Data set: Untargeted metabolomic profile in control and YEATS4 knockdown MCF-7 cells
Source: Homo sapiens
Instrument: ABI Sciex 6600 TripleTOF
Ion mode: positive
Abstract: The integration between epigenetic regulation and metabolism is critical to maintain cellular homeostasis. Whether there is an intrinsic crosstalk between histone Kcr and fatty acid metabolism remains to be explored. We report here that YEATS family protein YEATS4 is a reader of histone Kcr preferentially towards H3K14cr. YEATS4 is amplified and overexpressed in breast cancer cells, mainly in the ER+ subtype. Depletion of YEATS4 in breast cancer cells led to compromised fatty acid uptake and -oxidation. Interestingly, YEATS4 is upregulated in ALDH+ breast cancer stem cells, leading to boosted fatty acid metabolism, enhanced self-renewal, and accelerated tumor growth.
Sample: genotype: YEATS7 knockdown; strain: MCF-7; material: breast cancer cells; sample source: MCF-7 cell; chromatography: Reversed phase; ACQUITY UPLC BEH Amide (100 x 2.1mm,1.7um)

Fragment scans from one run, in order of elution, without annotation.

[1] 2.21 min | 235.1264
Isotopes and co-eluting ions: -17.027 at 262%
MZ = [70.070, 70.994, 81.048, 82.054, 98.061, 110.075, 111.043, 120.083, 121.041, 123.041, 136.066, 138.070, 148.049, 149.029, 155.051, 156.076, 162.108, 173.040]
I = [36, 12, 24, 24, 12, 100, 12, 12, 12, 12, 12, 12, 12, 12, 12, 12, 24, 12]

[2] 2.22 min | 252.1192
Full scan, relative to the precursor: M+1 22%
MZ = [73.030, 99.046, 117.056, 136.066]
I = [6, 6, 3, 100]

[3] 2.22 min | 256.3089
MZ = [40.954, 43.055, 45.030, 47.978, 57.071, 58.063, 60.082, 69.072, 70.070, 71.087, 72.086, 81.074, 88.078, 89.058, 91.057, 92.079, 136.066, 256.309]
I = [7, 7, 7, 7, 7, 7, 36, 7, 7, 7, 7, 7, 7, 14, 7, 7, 96, 100]

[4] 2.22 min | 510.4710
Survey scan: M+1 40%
MZ = [60.082, 69.070, 85.033, 136.075, 147.078, 195.175, 215.781, 232.249, 250.063, 256.309, 269.188, 290.124, 297.222, 307.108, 314.244, 323.894, 338.282, 349.365]
I = [50, 25, 100, 25, 25, 25, 25, 25, 25, 50, 25, 25, 25, 25, 25, 25, 25, 50]

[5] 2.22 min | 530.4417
MZ = [85.030, 86.100, 89.059, 95.086, 119.072, 199.124, 250.993, 252.121, 283.278, 303.290, 304.081, 316.253, 341.316, 353.284, 357.954, 445.417, 510.477, 530.441]
I = [26, 9, 9, 9, 9, 9, 17, 9, 9, 9, 9, 9, 9, 9, 9, 9, 65, 100]

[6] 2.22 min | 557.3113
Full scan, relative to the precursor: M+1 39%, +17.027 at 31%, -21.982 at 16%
MZ = [55.057, 81.071, 97.102, 98.992, 119.089, 155.017, 161.095, 169.110, 173.031, 187.151, 195.014, 227.194, 229.051, 269.234, 311.252, 385.288, 530.451, 557.308]
I = [8, 8, 8, 8, 17, 17, 17, 17, 25, 17, 17, 17, 17, 25, 17, 100, 25, 17]

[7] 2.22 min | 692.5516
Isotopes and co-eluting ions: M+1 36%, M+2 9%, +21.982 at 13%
MZ = [184.080, 549.512, 690.537, 692.555]
I = [100, 4, 2, 54]

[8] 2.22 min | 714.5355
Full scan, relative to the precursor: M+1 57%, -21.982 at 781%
MZ = [146.989, 184.080, 531.455, 551.520, 573.512, 655.445, 692.548, 701.531, 714.537]
I = [3, 74, 5, 4, 100, 14, 89, 3, 36]

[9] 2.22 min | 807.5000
MZ = [45.038, 63.916, 95.086, 104.108, 146.991, 184.081, 185.086, 258.794, 306.291, 340.299, 342.878, 379.925, 403.831, 573.518, 655.471, 714.537, 752.539, 771.533]
I = [4, 4, 4, 4, 4, 52, 8, 4, 4, 4, 4, 4, 4, 100, 12, 32, 8, 8]

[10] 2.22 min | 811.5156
MZ = [184.078, 185.082, 186.081, 216.871, 239.181, 262.062, 338.256, 543.457, 584.230, 667.460, 670.568, 726.536, 727.571, 752.493, 753.581, 767.518, 807.617, 811.524]
I = [31, 10, 2, 2, 2, 18, 5, 7, 5, 7, 5, 100, 5, 5, 5, 5, 10, 50]

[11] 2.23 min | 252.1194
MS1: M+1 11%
MZ = [99.046, 117.059, 119.038, 136.067]
I = [5, 2, 4, 100]

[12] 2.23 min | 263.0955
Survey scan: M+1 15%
MZ = [58.995, 69.996, 86.008, 86.990, 100.025, 115.057, 117.062, 118.068, 130.067, 132.016, 136.067, 144.087, 148.027, 158.087, 173.031, 174.042, 176.061, 200.060]
I = [6, 2, 86, 3, 10, 3, 6, 18, 19, 100, 34, 7, 3, 22, 4, 67, 11, 3]
